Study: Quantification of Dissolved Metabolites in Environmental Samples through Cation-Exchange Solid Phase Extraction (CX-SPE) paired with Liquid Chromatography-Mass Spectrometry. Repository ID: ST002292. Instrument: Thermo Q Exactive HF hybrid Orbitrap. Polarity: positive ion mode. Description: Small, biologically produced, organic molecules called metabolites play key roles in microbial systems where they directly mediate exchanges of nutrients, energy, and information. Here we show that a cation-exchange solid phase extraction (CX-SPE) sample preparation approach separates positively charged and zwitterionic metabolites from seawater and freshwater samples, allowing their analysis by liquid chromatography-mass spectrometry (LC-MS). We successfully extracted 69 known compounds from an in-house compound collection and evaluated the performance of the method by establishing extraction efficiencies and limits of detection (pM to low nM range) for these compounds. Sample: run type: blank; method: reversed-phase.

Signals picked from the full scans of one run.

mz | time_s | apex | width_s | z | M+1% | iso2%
394.353 | 657 | 8.0e5 | 4 | 1 | 23 | -
252.139 | 661 | 1.4e6 | 3 | 2 | 28 | -
111.021 | 662 | 4.0e5 | 6 | - | - | -
306.291 | 670 | 8.7e5 | 9 | - | - | -
111.021 | 671 | 4.0e5 | 8 | - | - | -
306.291 | 678 | 1.7e6 | 4 | 1 | 20 | 2
390.285 | 678 | 6.6e5 | 6 | 1 | 16 | -
180.045 | 681 | 3.0e6 | 400 | - | - | -
303.232 | 681 | 4.1e5 | 3 | 1 | 22 | -
123.046 | 685 | 4.1e5 | 351 | - | - | -
208.040 | 690 | 3.9e6 | 430 | - | - | -
111.021 | 693 | 4.4e5 | 21 | - | - | -
256.264 | 694 | 4.2e5 | 3 | 1 | 18 | -
198.011 | 695 | 8.1e5 | 458 | - | - | -
102.536 | 697 | 2.9e6 | 409 | - | - | -
111.021 | 701 | 4.3e5 | 9 | - | - | -
283.263 | 708 | 4.8e5 | 4 | 1 | 21 | -
420.332 | 712 | 1.2e6 | 3 | 1 | 22 | 4
425.288 | 712 | 9.0e5 | 3 | 1 | 23 | -
110.020 | 717 | 4.7e6 | 410 | - | - | -
406.217 | 723 | 4.9e5 | 6 | 1 | 33 | 6
111.021 | 724 | 4.6e5 | 19 | - | - | -
196.017 | 725 | 4.9e5 | 391 | - | - | -
260.675 | 725 | 4.9e5 | 3 | 2 | 27 | -
111.021 | 733 | 4.7e5 | 9 | - | - | -
382.311 | 735 | 3.0e6 | 3 | 1 | 27 | 4
406.217 | 735 | 1.9e6 | 3 | 1 | 29 | 5
451.275 | 735 | 5.1e5 | 3 | 1 | 34 | 6
284.295 | 738 | 2.1e6 | 3 | 1 | 18 | 2
111.021 | 738 | 4.7e5 | 2 | - | - | -
111.021 | 739 | 5.1e5 | 21 | - | - | -
310.311 | 741 | 5.1e5 | 4 | 1 | 20 | -
124.544 | 743 | 5.9e5 | 393 | - | - | -
110.522 | 743 | 4.3e5 | 390 | - | - | -
122.547 | 744 | 2.1e7 | 438 | - | - | -
123.049 | 746 | 2.4e6 | 431 | - | - | -
310.311 | 751 | 3.3e6 | 6 | 1 | 20 | 2
384.326 | 756 | 4.0e5 | 4 | 1 | 29 | -
111.021 | 760 | 4.5e5 | 2 | - | - | -
395.277 | 760 | 4.5e5 | 3 | 1 | 23 | -
228.196 | 762 | 8.7e5 | 4 | 1 | 14 | -
338.342 | 763 | 9.6e5 | 15 | 1 | 25 | -
336.326 | 765 | 5.7e5 | 3 | 1 | 21 | -
312.326 | 775 | 1.1e6 | 5 | 1 | 20 | 2
338.342 | 776 | 2.4e6 | 3 | 1 | 22 | 2
338.342 | 783 | 5.2e7 | 3 | 1 | 24 | 3
250.188 | 783 | 1.7e6 | 3 | 2 | 26 | -
675.677 | 783 | 9.2e5 | 2 | 1 | 50 | 13
229.675 | 783 | 5.4e5 | 3 | 2 | 26 | -
321.315 | 783 | 4.7e5 | 3 | 1 | 26 | -
391.284 | 784 | 6.9e5 | 3 | 1 | 23 | -
364.358 | 789 | 1.4e6 | 4 | 1 | 24 | 3
111.021 | 796 | 5.8e5 | 32 | - | - | -
111.021 | 798 | 5.4e5 | 4 | - | - | -
366.374 | 806 | 1.1e6 | 3 | 1 | 24 | -
340.358 | 808 | 6.7e5 | 3 | 1 | 23 | -
111.021 | 808 | 6.2e5 | 7 | - | - | -
366.374 | 813 | 8.8e5 | 3 | 1 | 25 | 3
111.021 | 819 | 6.1e5 | 10 | - | - | -
531.409 | 831 | 8.4e5 | 3 | 1 | 32 | 5
111.021 | 843 | 6.8e5 | 33 | - | - | -
92.037 | 851 | 8.8e5 | 391 | - | - | -
536.166 | 854 | 8.9e5 | 3 | 1 | 34 | 27
382.441 | 858 | 7.0e5 | 11 | 1 | 30 | 4
537.536 | 864 | 1.5e6 | 4 | 1 | 35 | 6
111.021 | 872 | 6.7e5 | 99 | - | - | -
532.440 | 875 | 6.5e6 | 3 | 1 | 33 | 5
537.395 | 875 | 3.5e6 | 3 | 1 | 33 | 5
515.414 | 875 | 3.4e6 | 3 | 1 | 34 | 5
560.471 | 875 | 1.6e6 | 3 | 1 | 36 | 6
614.518 | 875 | 5.4e5 | 3 | 1 | 38 | 8
131.534 | 877 | 6.0e5 | 221 | - | - | -
512.505 | 879 | 1.0e6 | 5 | 1 | 38 | 6
610.185 | 882 | 7.7e5 | 3 | 1 | 46 | 30
565.568 | 885 | 1.1e6 | 4 | 1 | 38 | 8
663.455 | 891 | 2.0e6 | 3 | 1 | 47 | 11
680.481 | 891 | 1.7e6 | 3 | 1 | 46 | 12
708.512 | 891 | 9.2e5 | 3 | 1 | 48 | 13
762.559 | 891 | 4.1e5 | 3 | 1 | 58 | 18
100.113 | 901 | 4.9e6 | 477 | - | - | -
540.536 | 914 | 9.4e5 | 7 | 1 | 36 | 8
647.460 | 917 | 4.6e5 | 4 | 1 | 44 | 10
107.050 | 937 | 4.7e5 | 509 | - | - | -
122.097 | 1073 | 4.0e5 | 226 | - | - | -
144.982 | 1075 | 5.0e5 | 301 | - | - | -
282.131 | 1076 | 6.1e5 | 138 | - | - | -
225.196 | 1077 | 2.7e6 | 232 | 1 | 14 | -
94.066 | 1077 | 4.7e5 | 215 | 1 | 6 | -
111.092 | 1078 | 2.6e7 | 2 | 1 | 6 | -
151.098 | 1078 | 4.4e6 | 2 | - | - | -
165.114 | 1078 | 2.4e6 | 2 | - | - | -
138.103 | 1078 | 2.3e6 | 2 | - | - | -
150.103 | 1078 | 2.2e6 | 2 | - | - | -
178.109 | 1078 | 1.4e6 | 1 | - | - | -
152.118 | 1078 | 1.1e6 | 2 | - | - | -
190.109 | 1078 | 1.1e6 | 2 | 1 | 11 | -
139.123 | 1078 | 8.6e5 | 1 | - | - | -
114.092 | 1078 | 7.7e5 | 1 | - | - | -
180.150 | 1078 | 7.7e5 | 1 | - | - | -
174.090 | 1078 | 6.9e5 | 1 | - | - | -
179.129 | 1078 | 6.6e5 | 1 | - | - | -
183.088 | 1078 | 6.4e5 | 1 | - | - | -
164.093 | 1078 | 6.3e5 | 1 | - | - | -
169.108 | 1078 | 5.4e5 | 1 | - | - | -
166.134 | 1078 | 5.3e5 | 1 | - | - | -
208.119 | 1078 | 4.8e5 | 1 | - | - | -
123.092 | 1078 | 4.5e5 | 2 | - | - | -
217.120 | 1078 | 4.3e5 | 1 | - | - | -
231.135 | 1078 | 4.1e5 | 1 | - | - | -
182.165 | 1078 | 4.1e5 | 1 | - | - | -
193.145 | 1078 | 4.0e5 | 1 | - | - | -
